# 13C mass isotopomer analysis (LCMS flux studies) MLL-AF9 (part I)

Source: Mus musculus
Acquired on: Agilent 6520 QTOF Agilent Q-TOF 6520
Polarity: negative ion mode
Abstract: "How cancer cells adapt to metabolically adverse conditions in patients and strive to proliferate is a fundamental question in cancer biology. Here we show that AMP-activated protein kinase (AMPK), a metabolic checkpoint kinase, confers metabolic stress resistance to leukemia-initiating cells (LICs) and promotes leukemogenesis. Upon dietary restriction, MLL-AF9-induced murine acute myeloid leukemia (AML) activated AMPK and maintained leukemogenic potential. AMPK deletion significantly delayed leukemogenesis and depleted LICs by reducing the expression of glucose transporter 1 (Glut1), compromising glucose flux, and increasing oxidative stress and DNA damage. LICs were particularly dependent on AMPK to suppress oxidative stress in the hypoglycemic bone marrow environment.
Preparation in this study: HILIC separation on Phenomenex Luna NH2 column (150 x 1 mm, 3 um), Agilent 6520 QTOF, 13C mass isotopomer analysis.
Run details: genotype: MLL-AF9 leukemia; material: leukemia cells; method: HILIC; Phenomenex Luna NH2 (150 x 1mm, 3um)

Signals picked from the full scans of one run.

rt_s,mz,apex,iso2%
1716,652.139,2.3e3,-
1716,274.051,2.1e3,-
1716,801.549,1.8e3,-
1716,888.568,1.8e3,-
1716,580.516,1.7e3,-
1716,208.933,1.6e3,-
1717,863.222,3.1e3,-
1717,795.187,1.7e3,-
1717,931.991,1.6e3,-
1717,801.135,1.5e3,-
1717,227.201,1.2e3,-
1717,569.203,1.2e3,-
1718,447.227,1.4e3,-
1718,121.029,1.4e3,-
1719,651.138,4.5e3,-
1719,345.087,3.4e3,-
1719,770.544,2.3e3,-
1719,593.131,1.9e3,-
1719,727.522,1.3e3,-
1720,861.224,4.2e3,-
1720,725.490,3.9e3,-
1720,814.552,3.1e3,-
1720,567.210,2.2e3,-
1720,259.920,2.0e3,-
1720,726.482,1.7e3,-
1720,619.148,1.4e3,-
1720,525.132,1.3e3,-
1720,753.485,1.3e3,-
1721,347.084,1.9e3,-
1721,329.093,1.7e3,-
1721,328.033,1.6e3,-
1721,831.440,1.4e3,-
1722,580.079,3.4e3,-
1722,660.509,2.3e3,-
1722,276.931,1.6e3,-
1722,807.234,1.4e3,-
1722,829.949,1.2e3,-
1723,772.547,2.4e3,-
1723,617.152,2.3e3,-
1723,330.077,1.5e3,-
1724,673.253,1.7e3,-
1724,407.156,1.6e3,-
1724,868.576,1.6e3,-
1724,389.120,1.3e3,-
1725,650.137,4.5e3,-
1725,751.466,2.7e3,-
1725,635.487,2.2e3,-
1725,467.125,1.9e3,-
1725,769.535,1.9e3,-
1725,830.442,1.7e3,-
1725,802.569,1.4e3,-
1725,493.236,1.2e3,-
1726,446.235,2.3e3,-
1726,653.111,1.7e3,-
1726,804.561,1.4e3,-
1726,618.158,1.3e3,-
1726,683.453,1.2e3,-
1729,745.556,3.6e3,-
1729,720.219,3.1e3,-
1729,525.140,1.2e3,-
1730,667.179,2.0e3,-
1730,703.514,1.9e3,-
1730,584.526,1.2e3,-
1730,705.481,1.2e3,-
1731,780.480,1.5e3,-
1731,561.307,1.3e3,-
1731,276.048,1.2e3,-
1732,666.187,3.6e3,-
1732,347.091,1.7e3,-
1732,359.117,1.4e3,-
1733,722.197,2.4e3,38
1734,285.098,3.5e3,-
1734,261.058,1.7e3,-
1735,721.219,1.8e3,-
1735,303.230,1.2e3,-
1736,366.265,1.2e3,-
1737,650.473,1.2e3,-
1738,446.237,2.2e3,-
1738,332.916,1.6e3,-
1738,631.481,1.4e3,-
1739,673.249,3.3e3,-
1739,329.091,1.9e3,-
1739,711.463,1.7e3,-
1739,804.571,1.6e3,-
1739,525.133,1.3e3,-
1740,591.400,2.3e3,-
1740,1047.213,1.5e3,-
1740,773.549,1.4e3,-
1740,802.561,1.3e3,-
1741,394.280,3.9e3,-
1741,752.520,1.6e3,-
1741,195.031,1.5e3,-
1742,751.476,2.6e3,-
1742,923.190,1.8e3,-
1742,208.936,1.5e3,-
1742,256.235,1.3e3,-
1743,922.193,1.5e3,-
1743,260.921,1.4e3,-
1744,660.512,2.2e3,-
1744,400.052,2.1e3,-
1744,792.563,1.5e3,-
1744,653.096,1.4e3,-
1744,1045.210,1.3e3,-
1745,676.498,4.7e3,-
1745,274.052,2.1e3,-
1745,396.274,1.5e3,-
1746,981.152,1.5e3,-
1746,801.545,1.2e3,-
1747,248.043,1.7e3,-
1747,849.652,1.3e3,-
1748,739.203,1.3e3,-
1748,983.158,1.2e3,-
1749,867.576,3.5e3,-
1749,921.191,2.1e3,-
1749,726.491,1.6e3,-
1749,935.251,1.4e3,-
1750,660.520,2.3e3,-
1750,391.224,1.6e3,-
1750,841.557,1.5e3,-
1751,345.086,3.6e3,-
1751,580.513,2.2e3,-
1751,715.191,1.9e3,-
1751,752.506,1.5e3,-
1752,703.517,1.9e3,-
1752,873.601,1.3e3,-
1753,1029.196,5.1e3,-
1753,576.496,4.9e3,-
1753,849.644,1.3e3,-
1753,501.257,1.2e3,-
1754,575.498,4.1e3,-
1754,773.177,3.7e3,-
1754,914.244,3.0e3,36
1754,331.103,1.9e3,-
1754,467.127,1.8e3,-
1754,870.586,1.7e3,-
1754,256.234,1.6e3,-
1754,780.487,1.6e3,-
1754,973.220,1.3e3,-
1754,581.515,1.3e3,-
1755,1028.198,4.6e3,-
1755,691.488,1.3e3,-
1755,1047.222,1.2e3,-
1756,772.202,2.6e3,-
1757,913.243,3.7e3,-
1757,345.090,3.4e3,-
1757,423.091,1.8e3,-
1757,687.517,1.2e3,-
1757,389.120,1.2e3,-
1758,869.585,2.4e3,-
1758,274.051,2.3e3,-
1758,714.188,2.1e3,-
1758,871.590,1.7e3,-
1759,972.228,2.2e3,-
1759,467.140,1.3e3,-
1759,656.569,1.2e3,-
1759,735.237,1.2e3,-
1760,868.582,2.3e3,-
1760,981.277,2.2e3,67
1760,1031.195,2.0e3,-
1761,578.506,2.3e3,-
1761,504.102,1.5e3,-
1763,617.419,3.0e3,-
1763,197.806,1.5e3,-
1764,802.570,1.2e3,-
1765,751.468,2.3e3,-
1765,849.653,1.4e3,-
1766,128.033,1.2e3,-
1766,753.487,1.2e3,-
1767,1030.196,3.5e3,-
1767,582.519,1.8e3,-
1767,752.512,1.8e3,-
1767,586.526,1.2e3,-
1767,332.917,1.2e3,-
1768,631.486,2.2e3,-
1768,681.562,1.6e3,-
1769,737.209,3.1e3,-
1769,519.264,2.0e3,-
1769,677.515,1.8e3,-
1770,699.175,1.2e3,-
1771,289.059,2.6e3,-
1771,786.246,1.8e3,-
1771,603.296,1.8e3,-
1772,467.132,1.8e3,-
1772,726.503,1.7e3,-
1773,347.087,1.7e3,-
1774,738.209,2.0e3,-
1774,787.235,1.4e3,-
1775,785.244,3.5e3,-
1775,525.318,1.9e3,-
1775,832.626,1.4e3,-
1776,784.247,3.0e3,-
1776,762.539,1.4e3,-
1776,579.509,1.3e3,-
1777,739.205,2.2e3,-
1777,329.286,1.8e3,-
1777,306.074,1.3e3,-
1779,751.460,2.3e3,-
1780,783.245,4.9e3,-
1780,392.294,1.3e3,-
1781,441.254,3.9e3,-
